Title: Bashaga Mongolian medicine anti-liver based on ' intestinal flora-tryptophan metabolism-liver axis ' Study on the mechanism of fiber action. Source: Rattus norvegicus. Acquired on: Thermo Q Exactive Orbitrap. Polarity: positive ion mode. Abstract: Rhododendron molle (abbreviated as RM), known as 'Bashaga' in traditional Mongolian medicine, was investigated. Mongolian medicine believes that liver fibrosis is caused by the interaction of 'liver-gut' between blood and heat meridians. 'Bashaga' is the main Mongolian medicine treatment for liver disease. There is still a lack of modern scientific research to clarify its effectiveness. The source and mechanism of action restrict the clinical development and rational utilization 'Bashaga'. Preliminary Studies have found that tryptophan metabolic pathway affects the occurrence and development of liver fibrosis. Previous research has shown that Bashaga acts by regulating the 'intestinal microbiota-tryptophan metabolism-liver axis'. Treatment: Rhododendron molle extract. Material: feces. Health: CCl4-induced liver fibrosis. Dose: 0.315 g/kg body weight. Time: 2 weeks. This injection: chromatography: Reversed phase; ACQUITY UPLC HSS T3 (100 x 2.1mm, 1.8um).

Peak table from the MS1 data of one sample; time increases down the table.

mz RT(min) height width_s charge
273.2213 9.38 3.5e5 9 -
227.1793 9.38 3.2e5 9 -
517.3333 9.38 2.0e5 9 -
607.4540 9.41 2.4e6 9 -
347.2942 9.41 1.8e6 11 -
512.3791 9.41 1.5e6 9 1
437.3027 9.41 1.0e6 6 -
531.3657 9.41 1.0e6 17 1
529.3824 9.41 8.2e5 6 2
529.3336 9.41 5.9e5 9 -
424.2581 9.41 4.8e5 13 -
559.3963 9.41 2.7e5 24 -
201.2330 9.41 2.3e5 58 -
630.4406 9.41 2.3e5 26 -
549.4151 9.41 2.3e5 13 -
440.3254 9.41 2.0e5 11 -
365.2687 9.45 2.1e6 9 -
412.2581 9.45 1.8e6 9 -
353.2683 9.45 1.8e6 9 -
499.3760 9.45 1.5e6 24 1
165.0911 9.45 1.3e6 13 -
507.3686 9.45 1.3e6 11 2
391.2838 9.45 4.0e5 13 -
201.2346 9.45 3.1e5 115 -
484.4721 9.45 2.9e5 9 -
333.2787 9.45 2.1e5 33 -
416.3239 9.45 2.1e5 26 -
468.3531 9.48 2.0e6 11 1
389.2683 9.48 1.5e6 9 -
499.3236 9.48 1.2e6 13 1
295.2630 9.48 9.4e5 19 1
473.3085 9.48 5.0e5 9 -
825.5342 9.48 3.5e5 11 -
519.4047 9.48 3.5e5 41 -
314.2687 9.48 3.4e5 17 -
414.3811 9.48 2.2e5 17 -
485.8575 9.52 8.0e5 9 -
127.0391 9.52 6.6e5 9 -
403.2838 9.52 6.5e5 11 -
263.1576 9.52 6.2e5 9 -
487.8333 9.52 4.9e5 11 -
593.3317 9.52 4.9e5 9 -
473.3263 9.52 4.1e5 9 -
513.3184 9.52 3.0e5 37 -
359.2016 9.52 2.3e5 30 -
847.5487 9.52 2.3e5 11 -
305.2472 9.52 2.0e5 15 -
424.3278 9.56 2.5e6 17 -
463.3424 9.56 2.3e6 11 2
433.3675 9.56 1.1e6 9 -
465.8205 9.56 7.8e5 9 2
429.2822 9.56 7.4e5 9 -
112.5200 9.56 6.2e5 50 -
454.8291 9.56 5.8e5 11 -
328.2844 9.56 3.4e5 35 -
717.3949 9.56 2.1e5 43 -
396.2043 9.59 2.4e6 13 -
497.3601 9.59 2.3e6 22 -
359.2944 9.59 2.2e6 9 -
453.3358 9.59 9.0e5 11 -
309.2422 9.59 8.8e5 11 -
398.1993 9.59 8.7e5 6 -
441.8313 9.59 8.5e5 11 -
200.2275 9.59 8.1e5 56 -
864.6248 9.59 7.9e5 9 1
343.2217 9.59 7.7e5 6 -
432.8163 9.59 7.4e5 11 2
297.2788 9.59 5.1e5 24 -
179.1431 9.59 4.8e5 6 -
309.2788 9.59 4.0e5 13 -
111.1172 9.59 3.5e5 28 -
151.1118 9.59 3.5e5 9 -
125.1328 9.59 2.9e5 22 -
803.5221 9.59 2.3e5 17 -
527.4031 9.59 2.0e5 15 -
782.0121 9.59 2.0e5 11 -
308.2582 9.63 9.4e5 9 -
443.8073 9.63 8.6e5 9 2
393.3148 9.63 8.6e5 13 1
464.3733 9.63 7.1e5 11 -
255.2106 9.63 5.2e5 39 -
363.2882 9.63 4.5e5 20 -
345.2037 9.63 3.3e5 26 -
130.1540 9.63 3.2e5 54 -
291.2320 9.63 2.3e5 22 -
344.3158 9.67 2.4e6 11 1
820.5982 9.67 1.8e6 13 1
380.3005 9.67 1.8e6 11 -
417.3362 9.67 8.5e5 11 1
421.7942 9.67 6.6e5 13 2
385.2558 9.67 6.3e5 11 -
323.2216 9.67 6.1e5 9 -
242.2476 9.67 4.7e5 20 -
419.3148 9.67 4.4e5 9 -
307.2268 9.67 4.2e5 13 -
410.8035 9.67 3.7e5 13 -
471.3103 9.67 2.9e5 11 -
267.2681 9.67 2.7e5 9 -
300.2895 9.70 1.6e6 13 -
355.2817 9.70 6.0e5 15 -
